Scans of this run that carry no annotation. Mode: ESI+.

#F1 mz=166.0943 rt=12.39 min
84.046: 7
98.071: 4
107.059: 8
120.081: 22
123.085: 7
124.088: 16
148.093: 6
150.039: 6
150.060: 4
151.010: 4
166.097: 100

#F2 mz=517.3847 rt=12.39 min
147.990: 5
164.155: 5
197.153: 3
199.143: 3
205.160: 5
223.093: 3
232.170: 3
242.164: 7
258.955: 5
270.317: 3
284.220: 4
312.851: 3
314.089: 3
380.359: 5
434.052: 4
475.357: 4
494.257: 4
512.939: 5
515.296: 4
515.356: 5
515.473: 4
517.386: 100

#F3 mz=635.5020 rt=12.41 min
189.167: 5
217.197: 5
295.259: 4
328.239: 11
330.255: 13
380.753: 4
395.180: 4
411.290: 4
423.341: 6
487.335: 4
515.487: 5
526.460: 7
544.480: 7
603.429: 5
604.439: 6
632.496: 5
633.008: 6
633.143: 7
633.444: 12
633.493: 7
633.559: 5
635.502: 100

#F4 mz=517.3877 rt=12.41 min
126.022: 4
184.886: 8
296.225: 7
301.214: 7
303.301: 8
319.239: 7
319.265: 6
330.159: 6
332.095: 6
369.236: 7
379.283: 7
380.358: 7
446.417: 6
459.268: 5
459.813: 6
514.240: 6
514.382: 5
515.298: 6
515.360: 21
515.405: 20
515.526: 7
517.386: 100

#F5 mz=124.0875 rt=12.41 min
122.068: 2
124.087: 100

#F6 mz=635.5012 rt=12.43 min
137.129: 5
157.090: 6
170.123: 5
185.148: 6
199.143: 6
262.896: 7
263.090: 5
305.178: 8
324.205: 7
328.242: 7
330.253: 20
337.281: 6
444.409: 5
458.302: 6
546.537: 5
617.507: 6
631.424: 6
632.495: 11
633.146: 10
633.408: 8
633.485: 21
635.499: 100

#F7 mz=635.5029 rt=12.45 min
136.116: 5
201.059: 4
237.221: 4
266.283: 4
267.136: 6
280.239: 4
315.185: 5
330.257: 4
353.251: 11
355.994: 5
363.333: 4
395.328: 5
422.052: 4
543.478: 6
544.484: 4
563.386: 5
576.586: 4
603.458: 4
632.442: 7
633.140: 9
633.470: 19
635.503: 100

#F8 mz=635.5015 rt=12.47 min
195.067: 5
195.108: 5
198.123: 5
201.166: 6
295.228: 5
307.859: 7
325.225: 5
328.236: 9
330.253: 5
354.247: 5
525.469: 5
541.462: 5
613.440: 7
632.488: 9
632.946: 6
633.090: 5
633.139: 15
633.254: 6
633.289: 6
633.418: 8
633.506: 12
635.501: 100

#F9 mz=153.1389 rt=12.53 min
152.079: 16
152.119: 5
153.064: 5
153.108: 4
153.139: 100

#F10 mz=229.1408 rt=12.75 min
91.982: 12
156.054: 11
159.069: 13
159.947: 11
171.175: 10
173.097: 12
190.102: 14
191.090: 11
229.144: 100

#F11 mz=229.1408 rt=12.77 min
84.083: 5
137.971: 4
149.071: 6
149.081: 7
169.082: 4
189.108: 5
227.129: 5
229.142: 100

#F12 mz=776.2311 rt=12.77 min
167.054: 32
223.061: 19
224.064: 20
225.045: 68
226.048: 21
285.009: 53
297.084: 23
299.061: 100
355.069: 100
356.068: 38
357.068: 33
359.029: 44
360.027: 25
371.101: 97
372.096: 57
373.099: 35
429.089: 30
430.097: 21
445.116: 35
503.108: 19
521.148: 22
776.226: 20

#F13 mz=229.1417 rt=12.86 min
113.071: 13
119.083: 6
150.065: 7
160.048: 9
186.134: 13
200.972: 12
229.141: 100

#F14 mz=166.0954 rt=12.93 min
120.078: 56
121.085: 8
124.039: 10
124.088: 35
125.081: 10
126.092: 6
131.051: 5
166.099: 100

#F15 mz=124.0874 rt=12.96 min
107.058: 2
124.087: 100

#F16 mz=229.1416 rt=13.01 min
116.068: 7
150.069: 9
165.966: 12
184.889: 6
189.071: 8
229.143: 100

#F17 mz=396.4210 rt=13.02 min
95.086: 5
132.099: 5
149.134: 6
158.965: 7
179.034: 6
183.179: 6
191.181: 5
201.045: 4
220.059: 6
231.168: 4
256.075: 5
268.095: 5
287.088: 5
312.312: 3
313.332: 5
336.171: 5
352.364: 3
355.087: 7
358.093: 5
396.418: 100

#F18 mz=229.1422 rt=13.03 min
149.077: 6
158.967: 9
187.120: 7
229.144: 100

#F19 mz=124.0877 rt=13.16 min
123.054: 8
123.091: 11
124.043: 12
124.087: 100

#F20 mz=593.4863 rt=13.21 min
87.039: 5
108.089: 14
121.103: 5
175.134: 5
190.076: 5
190.162: 5
295.226: 8
310.309: 4
314.297: 6
337.274: 6
338.276: 10
433.137: 4
443.351: 5
509.461: 5
545.504: 4
557.537: 5
575.532: 4
590.471: 5
590.512: 8
591.418: 4
591.509: 8
593.484: 100

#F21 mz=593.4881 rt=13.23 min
142.940: 7
172.117: 4
180.186: 4
195.804: 5
201.166: 5
279.160: 5
310.302: 6
325.297: 4
331.253: 4
337.279: 5
360.890: 5
421.203: 4
500.075: 5
511.284: 6
573.527: 17
590.326: 4
590.452: 6
590.491: 6
590.521: 12
591.466: 11
591.550: 6
593.492: 100

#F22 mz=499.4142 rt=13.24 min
97.100: 2
101.073: 4
141.128: 3
145.064: 2
154.977: 4
158.932: 3
171.019: 3
213.157: 2
217.155: 3
219.177: 2
239.234: 2
321.070: 3
353.331: 3
388.276: 3
398.093: 3
405.368: 2
425.197: 2
482.394: 3
496.572: 14
497.404: 2
497.571: 3
499.412: 100

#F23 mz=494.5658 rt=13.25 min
85.099: 2
95.087: 3
108.986: 2
203.183: 2
209.190: 2
223.054: 2
237.108: 2
242.244: 1
242.276: 2
254.287: 3
257.252: 2
271.329: 2
279.017: 1
280.195: 2
381.182: 2
445.442: 2
467.388: 2
476.413: 2
481.375: 2
491.408: 3
492.398: 3
494.567: 100

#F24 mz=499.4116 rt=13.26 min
109.092: 4
132.105: 3
139.113: 3
155.026: 3
169.104: 5
181.045: 4
185.131: 4
257.116: 3
263.130: 3
268.082: 3
268.129: 4
346.058: 3
358.958: 4
405.385: 5
421.190: 4
476.393: 3
496.513: 3
496.570: 19
497.274: 6
497.389: 3
497.590: 3
499.410: 100

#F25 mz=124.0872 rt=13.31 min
107.057: 1
124.087: 100

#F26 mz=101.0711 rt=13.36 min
101.005: 12
101.070: 100
101.114: 11

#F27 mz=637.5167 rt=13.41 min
99.083: 1
195.147: 1
215.146: 1
219.139: 1
259.163: 1
267.163: 1
273.185: 4
302.222: 1
330.255: 37
330.719: 1
331.257: 6
355.255: 1
371.093: 1
490.375: 1
603.564: 1
617.527: 1
634.154: 1
634.473: 2
634.585: 1
634.766: 1
635.516: 5
637.517: 100

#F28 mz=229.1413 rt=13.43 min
162.049: 4
184.889: 19
229.143: 100

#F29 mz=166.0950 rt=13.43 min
120.079: 55
124.084: 100
125.081: 24
126.102: 29
149.056: 14

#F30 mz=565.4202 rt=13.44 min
174.101: 5
215.142: 4
229.146: 5
243.142: 5
247.240: 4
281.299: 4
282.273: 7
283.253: 5
284.290: 4
309.331: 7
310.311: 23
337.210: 5
509.362: 7
511.361: 6
546.520: 5
547.508: 8
562.448: 7
562.488: 15
563.417: 8
563.450: 7
563.868: 4
565.423: 100

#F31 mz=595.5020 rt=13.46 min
118.062: 4
123.113: 4
127.038: 4
142.937: 5
159.114: 4
161.131: 5
164.926: 4
186.086: 4
189.165: 5
200.032: 4
293.283: 5
310.278: 5
310.310: 4
311.320: 7
336.295: 5
502.465: 4
511.291: 6
512.319: 4
575.527: 4
593.488: 68
593.603: 8
595.508: 100

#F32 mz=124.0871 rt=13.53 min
83.055: 2
124.088: 100

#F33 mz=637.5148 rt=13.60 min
81.071: 1
147.117: 1
157.095: 1
180.114: 1
267.173: 1
273.195: 1
302.206: 1
325.234: 1
330.252: 16
331.260: 5
332.233: 1
371.273: 1
380.259: 1
467.306: 1
493.583: 1
527.449: 1
601.232: 1
634.478: 1
635.150: 1
635.496: 2
635.544: 1
637.516: 100

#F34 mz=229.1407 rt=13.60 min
131.062: 8
189.118: 6
213.101: 7
229.139: 100

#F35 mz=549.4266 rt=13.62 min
142.943: 18
153.095: 13
221.152: 7
223.064: 12
242.166: 40
247.251: 14
251.118: 6
263.235: 7
264.241: 7
268.264: 7
328.199: 8
329.244: 100
329.288: 12
330.251: 80
331.258: 48
332.279: 8
361.341: 8
493.363: 42
510.471: 11
511.280: 14
528.464: 10
546.489: 12

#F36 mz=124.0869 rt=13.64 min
107.058: 3
124.086: 100

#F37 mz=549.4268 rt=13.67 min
119.091: 17
180.110: 10
239.231: 14
242.165: 44
254.281: 11
264.264: 17
283.184: 12
301.108: 23
312.113: 14
328.704: 13
329.241: 62
330.249: 100
367.372: 13
493.366: 52
494.364: 16
511.294: 12
528.485: 29
534.550: 13
546.481: 13
546.524: 29
547.433: 22
549.431: 41

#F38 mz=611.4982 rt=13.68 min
81.070: 3
108.088: 3
189.159: 6
239.169: 3
245.196: 4
291.220: 4
333.286: 4
349.259: 3
371.339: 3
412.259: 4
471.391: 3
512.444: 3
568.420: 3
569.492: 3
608.344: 5
608.416: 10
608.474: 4
608.549: 4
609.344: 3
609.427: 4
609.484: 62
611.496: 100

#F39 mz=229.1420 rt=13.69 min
90.980: 6
115.073: 6
131.084: 7
158.962: 6
162.995: 8
173.079: 6
184.097: 7
184.884: 8
187.056: 5
187.096: 9
201.121: 3
229.143: 100

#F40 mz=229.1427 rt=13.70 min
90.978: 8
136.038: 6
142.992: 5
148.091: 7
159.089: 3
189.112: 5
229.141: 100

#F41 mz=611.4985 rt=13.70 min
83.086: 6
153.093: 6
159.112: 5
189.162: 4
219.232: 6
260.203: 5
267.172: 5
273.220: 5
325.956: 5
330.257: 12
331.261: 5
375.329: 5
425.297: 5
472.385: 5
511.405: 7
530.481: 5
549.255: 7
608.414: 15
608.469: 14
609.052: 5
609.483: 72
611.500: 100

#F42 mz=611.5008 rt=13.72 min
87.047: 3
99.082: 3
119.914: 4
149.115: 3
160.985: 3
185.123: 4
186.121: 3
296.891: 3
317.232: 3
330.249: 3
339.142: 3
420.385: 3
435.280: 4
438.272: 3
543.438: 3
569.485: 4
608.424: 12
608.500: 6
608.715: 3
609.416: 3
609.489: 39
611.500: 100

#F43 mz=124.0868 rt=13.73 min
107.051: 3
124.087: 100

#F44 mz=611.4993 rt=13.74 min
86.098: 4
94.071: 4
95.088: 4
175.112: 3
192.228: 4
242.117: 3
259.199: 3
263.158: 3
330.257: 10
331.264: 9
351.225: 4
435.338: 3
450.515: 4
511.409: 4
569.470: 4
578.461: 3
593.358: 4
608.414: 5
608.464: 9
609.421: 10
609.484: 47
611.499: 100

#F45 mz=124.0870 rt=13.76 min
83.059: 3
124.087: 100

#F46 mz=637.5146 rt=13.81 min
81.032: 2
235.166: 1
244.171: 1
247.832: 2
264.172: 1
273.175: 2
287.196: 1
330.254: 22
331.255: 6
341.229: 1
351.215: 1
380.247: 2
438.786: 2
466.803: 1
496.325: 1
511.373: 1
525.345: 3
622.421: 1
634.523: 2
635.140: 1
635.511: 3
637.516: 100

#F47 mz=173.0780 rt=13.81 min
128.050: 18
130.063: 6
173.079: 100

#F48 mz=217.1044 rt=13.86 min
135.092: 8
217.105: 100

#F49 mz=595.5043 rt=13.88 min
120.091: 1
132.096: 2
142.938: 1
215.047: 1
287.086: 1
355.261: 1
378.150: 1
487.333: 1
511.269: 3
512.285: 2
514.883: 1
525.016: 2
529.511: 2
530.325: 1
530.439: 1
575.508: 1
575.544: 2
576.552: 1
592.467: 2
592.513: 2
593.471: 3
595.506: 100

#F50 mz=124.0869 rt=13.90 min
81.035: 2
124.087: 100

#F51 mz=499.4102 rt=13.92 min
133.070: 3
137.060: 2
214.256: 2
255.186: 2
298.988: 3
316.050: 6
359.204: 2
399.234: 2
414.013: 2
439.193: 2
451.354: 2
457.230: 2
476.393: 3
496.073: 3
496.318: 2
496.562: 3
496.601: 2
497.207: 3
497.325: 2
497.381: 3
497.568: 4
499.411: 100

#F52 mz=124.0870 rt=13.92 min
83.062: 2
124.087: 100

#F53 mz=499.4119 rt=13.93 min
101.070: 10
137.006: 3
175.146: 5
226.948: 4
285.239: 5
411.076: 4
418.229: 4
419.869: 3
421.249: 4
443.161: 2
475.402: 4
476.404: 4
493.841: 2
496.319: 4
496.399: 6
496.575: 27
497.257: 3
497.578: 4
499.412: 100

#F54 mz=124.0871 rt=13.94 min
107.059: 2
124.087: 100

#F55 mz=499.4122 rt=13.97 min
247.127: 4
332.093: 3
335.127: 3
362.915: 3
377.262: 2
377.331: 4
429.347: 4
451.916: 5
476.393: 3
484.349: 5
485.312: 3
493.238: 2
494.505: 3
495.767: 2
496.397: 3
496.578: 11
497.338: 3
497.445: 3
497.573: 5
499.412: 100

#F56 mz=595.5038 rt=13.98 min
119.091: 1
142.941: 2
193.149: 1
247.248: 1
261.110: 1
282.198: 1
315.224: 1
338.254: 1
440.524: 1
511.288: 4
512.286: 1
522.494: 1
575.527: 1
577.974: 1
591.529: 1
592.496: 2
592.616: 1
593.442: 1
593.495: 2
593.557: 1
593.598: 1
595.506: 100

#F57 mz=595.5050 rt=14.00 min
112.119: 1
124.043: 1
142.944: 1
175.142: 1
263.232: 1
282.271: 1
284.209: 1
295.017: 1
377.221: 1
497.294: 1
512.274: 1
575.541: 1
577.554: 1
592.381: 1
592.466: 1
593.393: 1
593.493: 3
593.606: 1
593.643: 1
593.734: 1
593.891: 1
595.505: 100

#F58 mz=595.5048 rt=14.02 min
118.085: 1
123.092: 1
135.121: 1
136.083: 1
141.128: 1
142.937: 1
242.164: 1
273.197: 1
403.366: 1
477.440: 1
507.579: 1
511.289: 1
512.276: 1
514.283: 1
521.159: 1
550.971: 1
576.527: 1
592.484: 2
592.563: 1
593.428: 1
593.488: 2
595.504: 100

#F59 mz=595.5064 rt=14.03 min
151.040: 1
152.112: 1
159.079: 1
233.105: 1
311.307: 1
339.268: 1
353.185: 1
381.173: 1
390.192: 1
411.166: 1
480.519: 1
511.272: 1
527.387: 1
548.273: 1
548.904: 1
574.524: 1
577.577: 1
586.607: 1
592.113: 1
592.482: 3
593.468: 1
595.504: 100

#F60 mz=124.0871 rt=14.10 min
123.093: 12
123.966: 4
124.036: 3
124.087: 100

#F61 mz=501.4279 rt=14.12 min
117.031: 11
176.034: 10
230.978: 10
245.076: 6
303.050: 10
314.088: 5
349.118: 7
369.330: 12
380.743: 9
437.061: 9
456.670: 7
486.347: 9
499.352: 7
499.384: 7
499.432: 5
499.475: 5
501.428: 100

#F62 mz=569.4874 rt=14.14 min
89.109: 5
133.100: 4
213.127: 5
266.285: 9
269.218: 4
270.277: 7
300.291: 8
315.292: 5
347.086: 4
415.320: 4
450.973: 4
480.662: 5
512.378: 5
520.480: 4
548.542: 20
549.536: 10
566.450: 8
566.551: 35
567.392: 7
567.475: 36
567.550: 21
569.488: 100

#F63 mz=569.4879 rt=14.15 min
109.100: 4
125.137: 5
133.080: 4
241.197: 4
254.281: 4
265.255: 4
266.284: 5
270.277: 4
282.285: 5
284.295: 8
339.236: 4
393.181: 4
502.428: 4
530.278: 4
548.535: 23
549.530: 9
550.532: 3
566.453: 6
566.549: 23
567.465: 28
567.549: 10
569.489: 100

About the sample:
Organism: Mus musculus
Mass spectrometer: maXis
Preparation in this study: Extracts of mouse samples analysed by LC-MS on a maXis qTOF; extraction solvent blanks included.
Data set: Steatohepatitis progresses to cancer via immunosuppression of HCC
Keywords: HCC, NAFLD, NASH
MassIVE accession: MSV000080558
